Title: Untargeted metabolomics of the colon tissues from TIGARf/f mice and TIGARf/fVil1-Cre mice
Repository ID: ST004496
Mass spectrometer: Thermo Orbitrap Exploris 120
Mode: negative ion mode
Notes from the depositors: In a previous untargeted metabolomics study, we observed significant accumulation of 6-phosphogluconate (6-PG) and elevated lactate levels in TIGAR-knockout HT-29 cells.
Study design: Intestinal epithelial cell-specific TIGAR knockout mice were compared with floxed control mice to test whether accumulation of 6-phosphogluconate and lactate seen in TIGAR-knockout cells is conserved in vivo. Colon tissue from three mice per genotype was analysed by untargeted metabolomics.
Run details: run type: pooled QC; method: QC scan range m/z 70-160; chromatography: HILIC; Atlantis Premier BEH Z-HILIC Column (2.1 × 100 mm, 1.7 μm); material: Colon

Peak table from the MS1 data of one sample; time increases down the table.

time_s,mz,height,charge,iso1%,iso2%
320,121.0156,1.1e5,-,-,-
320,118.0159,1.0e5,-,-,-
320,123.9021,5.6e4,-,-,-
320,112.9856,5.4e4,-,-,-
320,96.0091,3.7e4,-,-,-
320,99.9258,3.7e4,-,-,-
320,112.9993,3.6e4,-,-,-
320,106.0285,3.3e4,-,-,-
320,76.9700,3.0e4,-,-,-
320,130.0285,1.1e4,-,-,-
320,99.9942,9.4e3,-,-,-
320,123.0311,9.3e3,-,-,-
320,138.0299,6.7e3,-,-,-
321,73.0295,1.0e5,-,-,-
321,111.0200,9.4e4,-,-,-
321,84.0284,2.3e4,-,-,-
321,94.0299,9.5e3,-,-,-
321,72.9931,4.1e4,-,-,-
321,112.9225,2.7e4,-,-,-
321,129.0557,2.2e4,-,-,-
321,125.0105,6.8e3,-,-,-
322,98.9491,8.1e4,-,-,-
322,115.0037,7.4e4,-,-,-
322,119.0364,2.4e4,-,-,-
322,118.9269,2.1e4,-,-,-
322,146.0306,5.0e3,-,-,-
322,102.0560,7.7e4,-,-,-
322,71.0138,4.0e4,-,-,-
322,154.0120,2.9e4,-,-,-
322,114.0197,2.2e4,-,-,-
322,122.0243,1.1e4,-,-,-
322,82.0172,1.1e4,-,-,-
322,98.0359,5.4e3,-,-,-
323,112.9992,3.3e4,-,-,-
323,106.0410,7.2e3,-,-,-
323,117.9287,7.4e4,-,-,-
323,89.0207,6.3e3,-,-,-
323,112.0465,5.5e3,-,-,-
324,126.0309,8.3e4,-,-,-
324,94.9806,7.2e4,-,-,-
324,75.0087,7.1e4,-,-,-
324,104.0128,6.9e4,-,-,-
324,112.9856,5.6e4,-,-,-
324,114.0560,4.2e4,-,-,-
324,72.9931,3.9e4,-,-,-
324,118.0159,8.7e4,-,-,-
324,109.0155,6.2e4,1,6,-
324,93.0094,5.1e4,-,-,-
324,96.0091,3.8e4,-,-,-
324,112.9225,3.5e4,-,-,-
324,85.0072,7.6e3,-,-,-
325,123.0311,8.5e3,-,-,-
325,114.0560,3.9e4,-,-,-
325,71.0138,3.4e4,-,-,-
325,129.0557,2.0e4,-,-,-
325,131.0347,9.0e3,-,-,-
326,98.0247,5.2e4,-,-,-
326,116.9305,1.2e4,-,-,-
326,99.9258,3.1e4,-,-,-
327,80.0016,1.1e5,-,-,-
327,145.0268,8.0e4,-,-,-
327,83.0217,4.8e3,-,-,-
327,84.9907,1.1e5,-,-,-
327,75.0087,6.9e4,-,-,-
327,112.0153,5.2e4,-,-,-
327,119.9470,5.1e4,-,-,-
327,78.9188,2.4e4,-,-,-
327,111.0088,1.4e4,-,-,-
328,71.0138,3.3e4,-,-,-
328,111.0312,1.1e4,-,-,-
328,80.0016,1.1e5,-,-,-
328,109.0155,6.1e4,-,-,-
328,96.0091,3.5e4,-,-,-
328,113.0550,3.3e4,-,-,-
328,94.0298,8.5e3,-,-,-
329,98.9490,8.8e4,-,-,-
329,74.0247,8.7e4,-,-,-
329,117.9287,7.4e4,-,-,-
329,123.9021,5.3e4,-,-,-
329,145.0506,4.7e4,1,9,-
329,146.9591,3.2e4,-,-,-
329,118.9269,1.9e4,-,-,-
329,141.0100,1.3e4,-,-,-
329,96.9761,1.2e4,-,-,-
329,105.0193,9.6e3,-,-,-
329,130.0873,5.2e4,-,-,-
329,114.0563,3.9e4,-,-,-
329,116.9230,5.2e3,-,-,-
330,116.0254,2.0e4,-,-,-
330,83.0502,1.5e4,-,-,-
330,86.0247,6.7e3,-,-,-
330,112.0465,6.2e3,-,-,-
330,146.9786,6.0e3,-,-,-
330,135.0424,1.2e5,-,-,-
330,118.0159,8.3e4,-,-,-
330,112.9856,5.4e4,1,4,-
330,127.0401,5.7e3,-,-,-
330,101.0608,1.1e5,-,-,-
330,111.0200,1.0e5,-,-,-
330,126.0309,9.1e4,-,-,-
